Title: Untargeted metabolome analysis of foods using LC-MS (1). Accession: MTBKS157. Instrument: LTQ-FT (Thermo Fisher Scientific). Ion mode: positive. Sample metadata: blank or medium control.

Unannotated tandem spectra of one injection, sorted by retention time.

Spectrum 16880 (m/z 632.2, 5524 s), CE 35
strong (>30%): 532.8 539.9 614.1

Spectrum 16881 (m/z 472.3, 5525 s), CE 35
strong (>30%): 193.1 199.2 223.2 227.3 436.7
medium (5-30%): 211.2

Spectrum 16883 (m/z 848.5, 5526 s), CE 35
strong (>30%): 372.9 831.4
medium (5-30%): 743.5

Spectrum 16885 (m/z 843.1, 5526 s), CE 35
strong (>30%): 241.1 312.1 718.9

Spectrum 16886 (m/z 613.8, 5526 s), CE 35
strong (>30%): 292.1 390.5 434.5 456.3 508.1 596.3 597.4
medium (5-30%): 331.1 379.5 437.8 559.2

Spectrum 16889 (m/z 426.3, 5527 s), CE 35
strong (>30%): 408.1
medium (5-30%): 257.0 315.1 332.2 380.1

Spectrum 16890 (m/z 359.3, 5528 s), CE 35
strong (>30%): 251.3 265.3 341.4
medium (5-30%): 171.0 315.3
weak (<5%): 219.2 323.3

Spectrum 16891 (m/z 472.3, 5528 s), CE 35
strong (>30%): 269.2 277.1 287.3 295.3 385.9 423.2 429.3 438.4 454.0
medium (5-30%): 218.0 378.9 412.5 431.3 436.4 440.2 465.4 472.4

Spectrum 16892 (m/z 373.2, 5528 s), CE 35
strong (>30%): 279.3 355.1
medium (5-30%): 121.3 144.8 173.1 183.0 187.3 206.9 233.2 243.4 271.2 280.9 303.4 309.3 337.4 339.3 354.4 357.2

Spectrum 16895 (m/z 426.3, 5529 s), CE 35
strong (>30%): 200.0 408.2
medium (5-30%): 133.1 139.5 147.2 162.0 219.3 238.3 241.1 272.2 281.4 336.3 339.3 357.3 368.1 382.4 390.2 391.3

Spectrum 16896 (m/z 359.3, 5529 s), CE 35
strong (>30%): 341.4
medium (5-30%): 251.2 265.3
weak (<5%): 187.2 267.2

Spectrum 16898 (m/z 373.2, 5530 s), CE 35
strong (>30%): 173.0 265.3 281.3 295.2 354.5 355.3 356.0
medium (5-30%): 151.1 240.1 246.2 269.9 279.4 343.2
